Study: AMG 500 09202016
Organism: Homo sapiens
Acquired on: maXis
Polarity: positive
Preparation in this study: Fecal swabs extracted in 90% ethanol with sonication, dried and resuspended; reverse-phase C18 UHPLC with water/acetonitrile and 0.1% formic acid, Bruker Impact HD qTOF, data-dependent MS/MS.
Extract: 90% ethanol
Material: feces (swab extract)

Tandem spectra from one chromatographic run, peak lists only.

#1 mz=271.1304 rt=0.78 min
100.991  3%
108.041  3%
135.085  3%
147.057  3%
148.061  3%
155.036  3%
155.076  3%
159.080  3%
161.065  11%
167.066  3%
175.014  3%
175.098  3%
177.129  3%
179.002  4%
181.041  7%
184.086  3%
194.039  4%
207.053  14%
209.057  3%
211.087  4%
226.090  3%
227.084  3%
233.066  4%
249.122  3%
251.077  9%
253.031  3%
269.254  3%
271.131  100%

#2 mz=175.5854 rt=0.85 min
79.002  19%
85.042  16%
95.083  15%
96.082  15%
98.097  72%
113.108  14%
114.971  15%
117.056  13%
128.059  20%
132.027  13%
138.009  30%
139.072  11%
147.082  13%
148.037  16%
148.978  13%
149.034  12%
149.087  18%
150.895  15%
151.014  19%
151.937  19%
153.021  13%
153.049  24%
153.087  100%
154.081  20%
158.007  18%
162.058  13%
163.018  45%
164.061  16%

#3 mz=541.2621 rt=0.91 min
79.051  1%
96.049  1%
111.117  2%
129.968  1%
158.928  1%
195.937  2%
225.942  1%
231.108  1%
234.028  1%
243.103  1%
251.076  1%
354.095  1%
389.146  1%
481.261  24%
482.261  5%
483.263  3%
521.188  1%
523.275  1%
539.083  1%
539.187  2%
539.268  100%
539.420  2%
541.263  86%

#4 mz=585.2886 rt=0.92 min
81.033  1%
145.016  1%
161.963  1%
171.024  1%
191.024  1%
235.057  1%
246.039  1%
251.077  1%
281.154  1%
303.127  1%
314.137  1%
367.078  1%
384.206  1%
385.169  1%
390.148  1%
409.142  1%
418.293  1%
482.149  1%
521.287  1%
523.284  1%
525.285  5%
526.301  2%
528.177  1%
541.255  2%
567.299  3%
568.308  1%
583.292  35%
585.287  100%

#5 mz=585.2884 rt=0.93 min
81.034  1%
130.096  1%
145.017  1%
151.101  1%
172.079  1%
173.129  1%
179.005  1%
179.109  1%
186.975  1%
192.004  1%
216.109  1%
222.016  1%
243.997  1%
256.047  1%
298.907  1%
323.151  1%
340.138  1%
342.216  1%
350.162  1%
436.182  1%
439.134  2%
525.288  6%
526.287  1%
539.437  1%
541.250  4%
567.294  3%
583.293  34%
585.289  100%

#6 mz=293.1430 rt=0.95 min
89.062  3%
124.082  2%
127.037  4%
129.123  3%
137.134  3%
158.116  2%
161.060  3%
163.030  5%
166.091  2%
167.002  2%
177.112  3%
183.080  2%
189.045  5%
207.052  13%
208.059  2%
221.031  2%
225.062  2%
233.073  4%
240.124  3%
241.038  2%
241.068  2%
251.082  12%
270.035  2%
271.131  4%
277.061  3%
277.098  4%
287.061  2%
293.142  100%

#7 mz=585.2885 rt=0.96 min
121.070  1%
124.076  1%
163.013  1%
164.068  1%
219.859  1%
233.015  1%
277.088  1%
288.112  1%
304.117  1%
321.965  1%
335.992  1%
337.201  1%
402.046  1%
419.464  1%
420.987  1%
479.757  1%
483.067  1%
484.231  1%
504.120  1%
505.876  1%
522.303  1%
523.271  1%
525.283  5%
526.312  2%
567.297  3%
583.232  1%
583.294  39%
585.288  100%

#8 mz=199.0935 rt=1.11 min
85.028  29%
90.991  3%
99.004  6%
105.011  9%
106.992  4%
109.024  9%
111.968  6%
113.960  13%
114.970  15%
117.009  7%
128.952  16%
131.972  8%
135.087  7%
137.182  3%
138.961  6%
146.959  20%
147.008  8%
153.006  7%
158.001  8%
158.960  8%
176.016  5%
176.974  15%
177.959  13%
181.136  11%
194.017  5%
199.093  100%

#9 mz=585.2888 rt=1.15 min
89.061  1%
525.288  11%
526.287  3%
583.294  95%
585.288  100%

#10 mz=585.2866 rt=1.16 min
525.288  12%
526.294  3%
527.296  2%
583.293  100%
585.291  77%

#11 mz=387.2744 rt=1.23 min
89.058  3%
116.071  2%
116.109  2%
121.110  1%
140.072  1%
147.115  2%
158.118  4%
178.120  8%
192.061  1%
201.160  2%
201.853  1%
205.130  100%
206.131  9%
223.145  1%
257.060  1%
296.213  37%
296.718  11%
297.219  3%
300.213  1%
318.226  3%
343.957  1%
346.224  2%
362.194  1%
369.351  2%
381.165  1%
384.703  2%
385.204  2%
385.350  1%

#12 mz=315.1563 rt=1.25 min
86.094  6%
100.080  3%
103.074  4%
117.962  3%
119.086  4%
132.098  3%
147.041  3%
150.058  3%
163.024  5%
174.071  6%
176.005  3%
181.041  7%
183.145  3%
189.045  5%
200.900  3%
207.053  6%
210.151  3%
210.827  3%
218.098  3%
221.074  3%
221.155  4%
227.889  3%
233.066  7%
246.108  3%
251.082  11%
277.103  4%
293.148  10%
315.157  100%

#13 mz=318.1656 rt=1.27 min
80.057  5%
84.046  3%
89.061  23%
99.081  3%
121.060  3%
131.069  3%
133.085  14%
139.126  3%
156.133  3%
156.991  3%
161.064  3%
163.026  3%
177.115  5%
178.114  9%
203.123  3%
203.156  3%
208.960  3%
211.052  3%
231.115  4%
252.987  3%
258.024  3%
270.204  4%
274.909  3%
291.048  3%
308.066  3%
316.158  10%
316.666  3%
318.164  100%

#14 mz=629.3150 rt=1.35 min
161.184  1%
198.997  1%
219.025  1%
221.072  1%
236.124  1%
269.096  1%
323.127  1%
343.935  1%
415.965  1%
417.333  1%
426.288  1%
437.960  1%
447.101  1%
454.206  1%
467.555  1%
471.051  1%
498.107  1%
505.502  1%
567.303  1%
569.315  2%
570.299  1%
581.063  1%
584.300  1%
611.320  1%
627.216  1%
627.246  1%
627.320  44%
629.315  100%

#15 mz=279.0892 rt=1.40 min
98.977  3%
100.989  2%
116.962  5%
138.011  3%
138.996  3%
141.055  3%
143.054  3%
145.068  2%
148.978  5%
161.094  3%
179.036  58%
180.040  9%
181.035  4%
183.906  2%
199.084  3%
202.015  3%
202.063  3%
205.018  5%
213.919  4%
231.924  3%
241.892  2%
254.947  7%
255.037  4%
255.059  3%
259.101  4%
259.962  3%
261.112  3%
279.089  100%

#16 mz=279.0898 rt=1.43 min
91.073  3%
101.020  3%
117.056  2%
121.084  2%
137.065  3%
144.069  5%
156.139  2%
162.008  7%
168.921  2%
175.117  2%
179.039  38%
179.117  2%
180.043  5%
180.997  2%
181.035  8%
189.052  2%
201.917  3%
203.932  5%
205.052  2%
205.116  2%
213.922  8%
216.103  3%
231.935  4%
232.089  2%
233.128  3%
263.928  2%
271.013  2%
279.089  100%

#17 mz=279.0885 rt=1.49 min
74.952  7%
91.055  11%
101.057  6%
107.083  7%
113.971  6%
118.057  6%
144.071  11%
165.011  8%
167.006  5%
176.108  6%
179.037  100%
180.041  8%
181.033  5%
183.079  8%
191.007  10%
191.061  8%
192.144  5%
192.991  14%
200.090  6%
203.030  5%
204.073  8%
205.919  8%
211.005  8%
213.922  7%
223.080  7%
231.940  6%
235.017  6%
279.091  75%

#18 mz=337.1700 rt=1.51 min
87.042  8%
89.059  12%
91.055  8%
103.054  10%
115.010  13%
124.077  8%
126.056  10%
133.089  9%
144.078  26%
152.059  13%
166.090  16%
167.021  11%
174.080  13%
177.114  15%
179.035  9%
181.004  9%
188.097  9%
207.055  18%
213.066  11%
219.115  15%
251.079  14%
270.047  11%
283.176  17%
295.106  19%
315.676  10%
333.085  11%
335.127  13%
337.169  100%

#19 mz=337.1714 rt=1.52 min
81.071  14%
87.043  10%
89.057  30%
128.095  10%
131.074  14%
133.085  19%
144.076  27%
147.099  9%
161.099  11%
163.029  20%
164.051  10%
166.093  9%
167.094  9%
177.116  28%
181.036  15%
183.081  10%
204.049  11%
207.058  28%
210.075  11%
217.093  12%
218.121  10%
251.080  30%
252.113  11%
277.092  18%
312.121  10%
334.091  11%
335.151  19%
337.171  100%

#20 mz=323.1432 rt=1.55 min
89.062  46%
115.959  21%
133.085  22%
147.040  91%
155.046  23%
156.042  25%
160.045  32%
160.985  25%
161.051  24%
174.002  22%
178.999  84%
182.061  55%
195.079  31%
204.074  75%
204.951  23%
206.989  21%
222.023  52%
225.096  27%
227.089  27%
235.090  100%
248.030  25%
249.040  60%
251.073  23%
257.096  35%
293.064  56%
305.202  21%
321.139  27%
323.138  44%

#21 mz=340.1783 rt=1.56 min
80.054  5%
83.011  2%
89.059  19%
96.084  3%
102.067  9%
103.040  2%
108.069  2%
120.076  3%
124.076  11%
133.085  14%
151.090  2%
160.994  3%
167.044  2%
175.096  4%
177.111  4%
181.019  4%
195.082  3%
221.104  3%
221.139  7%
267.273  2%
277.089  3%
290.094  3%
310.165  3%
320.152  2%
322.132  4%
338.118  4%
338.167  8%
340.178  100%

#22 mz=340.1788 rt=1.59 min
80.055  10%
87.043  4%
89.060  27%
102.061  2%
117.089  2%
124.079  5%
126.078  2%
133.086  6%
159.122  3%
159.152  3%
163.024  2%
174.054  2%
177.111  6%
180.042  3%
181.027  3%
187.021  3%
205.848  3%
215.057  3%
221.137  3%
276.152  2%
277.092  8%
278.087  2%
288.115  2%
299.989  2%
317.045  2%
338.168  8%
338.668  4%
340.179  100%

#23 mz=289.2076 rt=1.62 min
82.062  9%
91.056  22%
97.067  10%
108.090  10%
113.966  9%
119.087  8%
129.069  13%
129.980  7%
130.124  8%
131.957  9%
131.976  37%
139.080  8%
142.067  17%
144.103  100%
158.114  9%
161.140  12%
164.069  10%
170.972  11%
182.002  43%
184.139  8%
186.143  11%
207.996  10%
225.203  10%
236.075  8%
243.118  10%
256.125  8%
256.194  20%
269.016  9%

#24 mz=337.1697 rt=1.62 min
89.057  12%
119.086  4%
124.077  26%
126.009  5%
133.089  7%
136.061  4%
139.051  6%
144.076  16%
163.030  8%
166.088  8%
174.018  5%
177.112  11%
188.106  6%
189.043  7%
206.123  5%
207.054  8%
215.049  6%
221.138  9%
238.834  5%
251.078  12%
252.085  8%
253.035  5%
257.154  5%
293.073  4%
315.085  4%
319.199  4%
333.096  6%
337.172  100%

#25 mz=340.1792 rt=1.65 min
75.954  1%
80.056  4%
89.059  14%
91.056  3%
102.068  6%
124.077  6%
126.016  2%
131.072  2%
133.086  14%
137.059  1%
144.078  1%
144.101  1%
166.094  1%
177.112  9%
181.033  1%
188.065  1%
238.086  2%
252.084  2%
258.018  1%
277.080  3%
284.176  1%
292.881  1%
297.097  2%
323.126  1%
334.093  2%
338.174  7%
338.678  1%
340.179  100%

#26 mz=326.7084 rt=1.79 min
80.056  35%
88.047  10%
89.060  90%
117.086  10%
121.067  10%
124.083  32%
126.009  10%
133.086  100%
166.008  13%
177.112  39%
186.118  12%
186.938  13%
188.103  10%
209.017  10%
221.136  21%
226.059  11%
229.039  10%
229.182  12%
236.977  10%
242.085  11%
263.897  10%
265.166  10%
281.923  11%
301.081  12%
303.285  10%
309.206  13%
309.231  13%
325.204  10%

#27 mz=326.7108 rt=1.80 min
80.056  12%
87.045  5%
88.050  7%
89.060  100%
99.081  5%
102.068  11%
103.038  12%
107.074  5%
117.071  5%
120.087  8%
131.069  5%
133.087  49%
144.078  6%
146.091  13%
149.980  5%
155.105  9%
177.109  12%
188.070  5%
189.007  6%
199.124  6%
209.950  5%
261.161  5%
272.920  6%
280.022  5%
285.273  8%
303.290  5%
306.918  5%
325.151  7%

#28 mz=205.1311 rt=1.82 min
118.941  7%
142.969  17%
151.144  11%
166.053  13%
167.921  16%
175.931  15%
178.121  17%
182.965  3%
205.129  100%

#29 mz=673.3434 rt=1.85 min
89.060  2%
177.109  2%
224.124  2%
249.142  2%
261.103  2%
266.972  2%
289.159  2%
319.049  2%
409.246  3%
452.834  2%
473.667  2%
479.232  2%
503.214  2%
509.980  2%
515.410  2%
527.509  3%
528.507  2%
539.030  2%
613.344  7%
614.342  3%
629.301  2%
630.645  2%
656.359  2%
671.007  2%
671.059  2%
671.241  2%
671.348  50%
673.342  100%

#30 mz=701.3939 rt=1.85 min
89.059  1%
127.037  1%
133.091  1%
135.116  1%
201.029  1%
227.053  1%
229.154  1%
239.004  1%
301.173  1%
311.221  1%
326.289  1%
336.834  1%
339.818  1%
384.260  1%
405.038  1%
437.084  1%
443.271  1%
478.154  1%
524.144  1%
609.075  1%
637.328  1%
637.471  1%
657.352  1%
662.551  1%
680.408  1%
697.394  1%
698.430  1%
701.396  100%

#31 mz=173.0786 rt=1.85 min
84.962  21%
102.972  8%
117.024  11%
122.017  30%
137.092  16%
138.061  13%
148.977  19%
150.015  13%
166.001  15%
173.077  100%

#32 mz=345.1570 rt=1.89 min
89.060  33%
133.085  20%
146.040  35%
147.038  69%
148.037  25%
160.043  25%
177.993  23%
179.002  100%
183.062  27%
192.011  32%
204.043  21%
204.074  79%
205.015  40%
208.016  30%
226.083  36%
233.050  25%
248.032  35%
248.117  20%
249.045  57%
257.105  31%
273.172  24%
277.072  40%
293.068  24%
299.110  28%
322.104  22%
334.004  25%
336.090  23%
337.101  37%

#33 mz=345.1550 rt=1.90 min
89.058  84%
96.083  21%
126.015  27%
141.037  21%
147.040  100%
159.050  26%
160.044  67%
179.003  75%
182.059  66%
182.089  24%
183.063  38%
196.004  25%
203.025  23%
203.073  21%
205.016  40%
220.089  23%
222.019  39%
223.030  30%
226.082  57%
235.093  69%
248.043  31%
249.038  26%
257.102  35%
263.086  24%
266.297  20%
273.173  21%
294.082  25%
300.125  21%

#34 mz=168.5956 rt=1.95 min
84.959  98%
85.043  100%
93.033  51%
112.113  49%
126.128  51%
130.062  67%
144.958  43%
146.075  37%
160.094  84%
163.011  65%

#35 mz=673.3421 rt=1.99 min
89.059  1%
99.042  1%
163.029  1%
177.108  1%
189.035  1%
198.015  1%
238.103  1%
260.154  1%
283.328  1%
295.074  1%
301.076  1%
319.958  1%
327.089  1%
329.914  1%
337.168  1%
467.379  1%
470.762  1%
476.195  1%
517.165  1%
613.344  7%
614.337  4%
626.512  1%
655.373  2%
670.313  1%
671.020  1%
671.344  62%
671.430  2%
673.341  100%

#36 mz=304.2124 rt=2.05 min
83.048  8%
84.084  4%
95.085  4%
118.081  3%
128.106  4%
133.083  4%
142.065  4%
144.992  4%
168.920  3%
186.148  3%
186.951  4%
191.982  3%
212.953  3%
223.064  5%
223.930  3%
237.876  3%
238.170  3%
247.176  4%
253.879  3%
257.985  3%
261.099  6%
263.905  3%
273.084  3%
274.968  4%
279.140  4%
279.992  4%
280.027  3%
304.211  100%

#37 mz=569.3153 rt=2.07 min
87.043  10%
102.058  7%
120.043  8%
128.109  7%
189.999  8%
196.031  7%
202.012  8%
203.022  13%
205.121  7%
229.075  9%
233.151  8%
235.010  8%
237.164  7%
246.153  10%
281.086  11%
329.092  8%
331.911  8%
345.150  8%
376.436  8%
409.042  9%
419.226  10%
423.930  9%
426.115  7%
438.329  8%
508.125  9%
520.186  9%
567.297  25%
569.320  100%

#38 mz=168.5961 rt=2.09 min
107.084  20%
112.118  33%
126.969  26%
151.090  27%
154.066  33%
160.092  100%
163.017  20%
164.025  39%

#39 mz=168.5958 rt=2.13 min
84.968  44%
98.099  28%
105.074  46%
112.114  87%
114.127  21%
115.059  28%
127.048  33%
143.062  17%
144.072  15%
160.089  24%
163.017  100%
167.014  17%

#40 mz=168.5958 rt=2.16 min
98.087  65%
104.965  45%
112.110  100%
114.126  68%
137.056  54%
144.058  34%
150.038  62%
160.088  76%
163.014  66%
165.011  34%

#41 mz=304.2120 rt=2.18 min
81.066  4%
84.079  4%
85.025  4%
85.066  11%
97.065  3%
99.041  4%
105.069  4%
107.076  4%
113.057  7%
125.121  5%
128.105  3%
143.060  4%
177.009  4%
181.160  4%
186.150  5%
191.982  4%
197.917  4%
241.087  6%
244.134  4%
246.182  6%
247.188  4%
252.084  4%
256.189  5%
285.123  4%
292.227  4%
295.202  4%
300.217  4%
304.213  100%

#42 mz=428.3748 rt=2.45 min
80.076  18%
87.067  8%
89.083  100%
90.087  5%
102.095  27%
107.098  5%
111.103  5%
117.123  2%
120.110  1%
124.113  24%
131.105  4%
133.121  91%
134.124  5%
142.128  2%
144.115  2%
146.133  11%
155.140  17%
164.147  3%
166.134  1%
168.152  3%
175.142  2%
177.158  31%
178.164  2%
199.178  5%
221.196  5%
239.210  2%
283.249  2%
425.836  2%

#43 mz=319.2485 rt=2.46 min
96.106  3%
106.093  12%
119.118  3%
120.112  8%
124.108  3%
126.124  3%
132.115  8%
134.096  31%
135.102  6%
148.114  84%
149.120  14%
166.129  100%
167.134  11%
176.117  14%
177.121  3%
194.132  69%
195.137  7%
207.107  5%
231.207  4%
247.166  6%
259.208  4%
273.229  22%
274.233  5%
284.219  3%
291.248  19%
301.233  33%
302.238  8%
319.246  15%

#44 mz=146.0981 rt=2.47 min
91.077  8%
103.058  7%
117.092  7%
118.075  5%
118.096  100%
128.084  2%
132.080  2%
144.090  3%
146.097  54%

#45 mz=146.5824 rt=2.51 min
85.043  72%
86.097  57%
98.099  29%
108.958  24%
118.064  100%
130.060  27%
133.069  60%
144.071  54%

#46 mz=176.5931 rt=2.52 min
84.089  12%
98.096  100%
120.847  15%
126.126  11%
127.043  11%
131.048  11%
134.059  11%
151.014  31%
153.052  11%
153.085  36%
154.081  12%
155.066  27%
158.962  12%
159.088  21%
162.002  15%
163.022  21%
165.018  12%
165.084  11%
168.091  33%
169.079  63%
170.083  57%
171.085  17%

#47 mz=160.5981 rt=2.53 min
83.079  37%
86.094  53%
89.041  43%
98.098  35%
112.116  62%
114.128  82%
117.054  53%
143.051  25%
144.067  77%
145.064  30%
151.019  100%
152.049  50%
153.014  99%
154.047  40%

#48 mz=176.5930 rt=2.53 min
84.081  8%
87.042  8%
88.074  22%
98.096  100%
114.129  15%
116.039  9%
130.070  9%
134.047  12%
134.994  7%
143.053  8%
145.068  8%
146.077  8%
150.008  17%
151.018  21%
152.004  15%
153.089  44%
154.078  13%
155.060  13%
156.067  9%
159.075  8%
168.091  33%
169.076  83%
170.082  38%
171.086  16%

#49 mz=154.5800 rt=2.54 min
85.043  23%
91.045  22%
95.048  54%
103.027  30%
113.961  18%
131.972  24%
136.009  22%
136.941  25%
144.066  12%
146.078  100%

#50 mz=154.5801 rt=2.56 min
81.069  36%
95.051  74%
97.066  71%
108.045  52%
111.028  68%
113.963  67%
126.012  27%
131.972  39%
138.057  31%
143.891  29%
145.911  32%
146.075  41%
151.018  100%
153.035  45%

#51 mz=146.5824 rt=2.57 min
78.036  19%
86.096  37%
94.048  18%
103.032  62%
116.046  15%
117.058  21%
118.071  21%
126.010  22%
129.049  18%
134.061  17%
142.067  15%
143.055  21%
144.070  100%
